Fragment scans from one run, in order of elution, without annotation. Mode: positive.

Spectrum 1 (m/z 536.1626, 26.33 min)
Vs (50-100%):
73.0465, 281.0516
S (15-50%):
147.0641, 149.0444, 167.0547, 207.0354, 282.0503, 283.0502, 299.0640, 300.0643, 415.0376, 503.1093
M (4-15%):
221.0849, 223.0599, 248.9856, 266.9960, 282.2774, 341.0170, 344.9733, 504.1054, 519.1393, 536.1627

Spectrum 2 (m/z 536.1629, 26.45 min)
Vs (50-100%):
281.0509
S (15-50%):
73.0461, 147.0665, 149.0450, 167.0546, 207.0329, 282.0544, 299.0622, 415.0384, 503.1089
M (4-15%):
91.0568, 221.0841, 225.0416, 265.0217, 266.9956, 300.0637, 326.9684, 341.0125, 504.1125, 505.1053, 519.1412, 536.1685

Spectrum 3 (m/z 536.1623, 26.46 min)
Vs (50-100%):
147.0658, 281.0505
S (15-50%):
73.0466, 149.0444, 167.0554, 299.0621, 503.1064
M (4-15%):
91.0576, 150.0455, 207.0349, 221.0824, 225.0438, 265.0185, 282.0508, 283.0431, 300.0627, 326.9669, 341.0163, 346.9766, 415.0387, 504.1066, 505.1067

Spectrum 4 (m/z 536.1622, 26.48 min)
Vs (50-100%):
281.0510
S (15-50%):
73.0466, 147.0650, 149.0449, 167.0541, 221.0833, 282.0523, 299.0628, 415.0345, 503.1097, 519.1398
M (4-15%):
74.0462, 91.0566, 149.0607, 223.0645, 265.0173, 283.0513, 301.0605, 326.9643, 341.0154, 416.0375, 536.1692

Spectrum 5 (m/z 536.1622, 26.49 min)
Vs (50-100%):
281.0517
S (15-50%):
73.0461, 147.0658, 149.0441, 282.0512, 299.0612, 300.0633, 326.9671, 503.1079
M (4-15%):
91.0571, 148.0643, 167.0550, 207.0324, 221.0858, 223.0668, 265.0212, 266.9997, 283.0471, 344.9782, 415.0379, 504.1134, 519.1410

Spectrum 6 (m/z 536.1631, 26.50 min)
Vs (50-100%):
73.0462, 281.0509, 299.0610
S (15-50%):
91.0561, 147.0652, 149.0447, 167.0548, 225.0425, 265.0174, 415.0381, 503.1057, 519.1413
M (4-15%):
207.0333, 221.0842, 282.0520, 283.0445, 300.0615, 326.9645, 416.0383, 504.1038, 505.1110, 536.1655

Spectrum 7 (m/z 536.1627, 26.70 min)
Vs (50-100%):
73.0464, 147.0652, 149.0442, 281.0533, 299.0608
S (15-50%):
148.0650, 165.0769, 167.0563, 207.0303, 223.0629, 265.0145, 282.0500, 283.0454, 300.0584, 301.0584, 326.9607, 341.0198, 415.0353, 503.1094, 504.1053, 519.1447, 536.1656

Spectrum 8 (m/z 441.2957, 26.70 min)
Vs (50-100%):
441.2957
S (15-50%):
71.0850, 145.1032
M (4-15%):
45.0324, 85.0634, 97.0621, 123.0440, 123.1124, 128.1525, 133.0645, 135.0320, 175.1460, 213.1929, 270.2407, 293.1168, 341.0089, 341.1844, 369.3261, 373.3395, 387.3293, 422.3601, 439.4378

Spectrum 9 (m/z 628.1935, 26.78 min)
Vs (50-100%):
223.0640, 371.1000
S (15-50%):
73.0463, 91.0568, 149.0439, 207.0311, 225.0409, 266.9978, 281.0504, 285.0066, 297.0819, 299.0633, 355.0699, 356.0664, 372.1010, 373.1027, 445.1187
M (4-15%):
89.0570, 267.9979, 268.9930, 341.0159, 429.0876

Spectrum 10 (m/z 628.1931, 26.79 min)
Vs (50-100%):
223.0638, 371.1012
S (15-50%):
73.0474, 225.0424, 266.9991, 281.0515, 297.0838, 355.0696, 372.1008, 445.1227
M (4-15%):
91.0564, 149.0443, 167.0538, 207.0331, 224.0637, 283.0476, 285.0101, 301.0608, 341.0210, 356.0703, 359.0298, 373.1021

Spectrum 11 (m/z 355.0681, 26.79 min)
Vs (50-100%):
73.0472, 91.0554
S (15-50%):
267.0010, 285.0087, 355.0715
M (4-15%):
55.0727, 77.0365, 83.0509, 99.0249, 128.0613, 133.0667, 149.0619, 151.0816, 189.9062, 223.0615, 250.9689, 268.9766, 278.9676, 279.9794, 286.0125, 329.2916, 333.2820

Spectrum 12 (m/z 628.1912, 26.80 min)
Vs (50-100%):
223.0636, 266.9985, 371.1010
S (15-50%):
73.0465, 91.0554, 147.0659, 207.0331, 225.0432, 281.0489, 282.0506, 285.0121, 297.0830, 299.0606, 341.0185, 355.0706, 356.0697, 359.0259, 372.1007, 373.1002, 445.1252
M (4-15%):
167.0544, 446.1156

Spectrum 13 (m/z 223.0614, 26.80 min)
Vs (50-100%):
207.0320, 208.0315
S (15-50%):
95.0587, 103.9557, 155.9753, 177.9573, 191.0007, 191.9999, 207.1916, 209.0151, 209.0326
M (4-15%):
73.0459, 96.0637, 96.9368, 120.9916, 133.0138, 141.9339, 151.0234, 153.0033, 158.9735, 164.9803, 176.9839

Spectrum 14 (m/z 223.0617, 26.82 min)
Vs (50-100%):
207.0323
S (15-50%):
73.0459, 133.0138, 191.0007, 209.0111
M (4-15%):
82.0524, 91.0567, 93.0355, 96.9381, 117.9910, 118.9989, 141.9313, 148.9568, 151.0239, 155.9766, 160.9553, 175.9727, 176.9796, 178.9639, 193.9846, 207.1820, 208.0325

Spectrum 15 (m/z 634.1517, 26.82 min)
Vs (50-100%):
634.1510
S (15-50%):
73.0453
M (4-15%):
59.0506, 109.0643, 111.0398, 113.0969, 117.9584, 147.0710, 149.0428, 177.1129, 223.0655, 225.0505, 282.0569, 283.0369, 297.0790, 341.0150, 344.0192, 345.0107, 374.0985, 375.0872, 376.1057, 518.2396

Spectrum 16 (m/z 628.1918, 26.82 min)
Vs (50-100%):
73.0466, 223.0642, 371.1007
S (15-50%):
207.0331, 225.0443, 266.9991, 281.0491, 285.0104, 299.0601, 355.0684, 372.1024, 373.0998, 445.1205, 446.1219
M (4-15%):
91.0574, 149.0444, 224.0630, 282.0513, 297.0849, 341.0169, 356.0728, 429.0843

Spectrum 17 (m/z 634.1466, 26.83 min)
Vs (50-100%):
634.1520
S (15-50%):
73.0474, 73.0595
M (4-15%):
89.0607, 91.0565, 151.9623, 177.1071, 226.0687, 267.0222, 267.9975, 268.9926, 270.0047, 283.0521, 284.0480, 299.0733, 345.0339, 359.0724, 372.0847, 373.0957, 376.1011, 429.3807, 451.1222

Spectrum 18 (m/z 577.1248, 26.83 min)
Vs (50-100%):
355.0687
S (15-50%):
73.0474, 149.0437, 207.0318, 221.0843, 266.9992, 281.0530, 285.0081, 356.0689, 357.0671
M (4-15%):
45.0325, 74.0499, 91.0573, 100.0805, 147.0721, 239.0968, 240.0924, 286.0172, 287.0016, 299.0561, 355.1054, 480.9835

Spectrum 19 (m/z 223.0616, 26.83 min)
Vs (50-100%):
207.0319
S (15-50%):
118.9975, 190.9993, 207.1824, 208.0319
M (4-15%):
73.0472, 74.0465, 75.0263, 91.0565, 115.0030, 123.0895, 133.0137, 137.0083, 151.0239, 162.9683, 164.9840, 177.9522, 179.9560, 192.0024, 196.9767, 204.8595, 209.0266

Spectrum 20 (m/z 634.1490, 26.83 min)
Vs (50-100%):
634.1532
S (15-50%):
74.0517, 75.0412, 91.0579, 97.0995, 111.1309, 177.1276, 193.0846, 193.9975, 197.0782, 207.0360, 209.0288, 223.0730, 225.0625, 269.9965, 301.0709, 357.0522, 359.0659, 373.0964, 375.0902, 434.0718, 450.1170

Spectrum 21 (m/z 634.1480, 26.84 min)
Vs (50-100%):
634.1509
S (15-50%):
59.0547, 73.0466, 137.1298, 151.0419, 153.0544, 224.0602, 226.0659, 227.0349, 253.9722, 287.0023, 357.0730, 372.1090, 374.0959, 375.1055, 376.1066, 383.2024, 492.2573
M (4-15%):
213.1422, 283.0475, 298.9159, 325.2100

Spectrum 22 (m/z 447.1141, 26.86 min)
Vs (50-100%):
73.0466
S (15-50%):
147.0646, 149.0444, 167.0536, 225.0431, 341.0151, 342.0196, 343.0175
M (4-15%):
74.0500, 111.1186, 148.0661, 149.0631, 151.0424, 168.0637, 173.0986, 207.0313, 265.0176, 320.9135, 360.0269, 361.0257, 402.9336, 430.0757

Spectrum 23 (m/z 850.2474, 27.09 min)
Vs (50-100%):
355.0685, 356.0700, 371.1046
S (15-50%):
73.0441, 149.0453, 223.0626, 281.0518, 285.0071, 298.0833, 299.0623, 300.0613, 341.0231, 357.0650, 359.0301, 445.1175
M (4-15%):
148.0671, 167.0548, 207.0365, 224.0627, 342.0173, 372.0953, 519.1448

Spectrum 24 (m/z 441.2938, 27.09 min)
Vs (50-100%):
441.2970
M (4-15%):
57.0691, 59.0482, 61.0103, 81.0710, 116.0496, 134.0894, 220.9709, 232.8588, 240.8209, 242.2190, 263.2383, 278.8109, 284.1960, 306.0823, 315.1560, 352.6670, 383.1946, 383.3079, 419.8361, 423.3644, 439.3936

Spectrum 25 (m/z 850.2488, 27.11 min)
Vs (50-100%):
355.0679, 356.0721
S (15-50%):
223.0648, 281.0500, 299.0597, 341.0154, 342.0176, 357.0656, 359.0258, 371.1000, 372.1013, 373.0957, 445.1234, 446.1195
M (4-15%):
73.0475, 147.0670, 167.0593, 224.0660, 267.0012, 297.0810, 360.0216, 429.0902

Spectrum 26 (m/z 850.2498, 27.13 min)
Vs (50-100%):
355.0700
S (15-50%):
73.0464, 223.0647, 266.9995, 281.0499, 297.0772, 299.0628, 341.0141, 342.0247, 356.0718, 371.1040, 372.1010, 445.1187
M (4-15%):
226.0337, 268.9926, 357.0635, 357.0876, 429.0882, 446.1181, 447.1183, 505.1404, 521.1312

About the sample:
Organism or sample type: Nepenthes x ventrata
Instrument: Bruker Daltonics maXis series
Sample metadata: time: 72 h; treatment: fed Drosophila melanogaster; material: pitcher tissue; method: diluted 1:10 injection, positive mode; extract: polar (methanol buffer)
Project: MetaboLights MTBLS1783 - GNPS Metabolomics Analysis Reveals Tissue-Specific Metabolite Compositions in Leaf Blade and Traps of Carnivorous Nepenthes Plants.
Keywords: GNPS Metabolomics MetaboLights
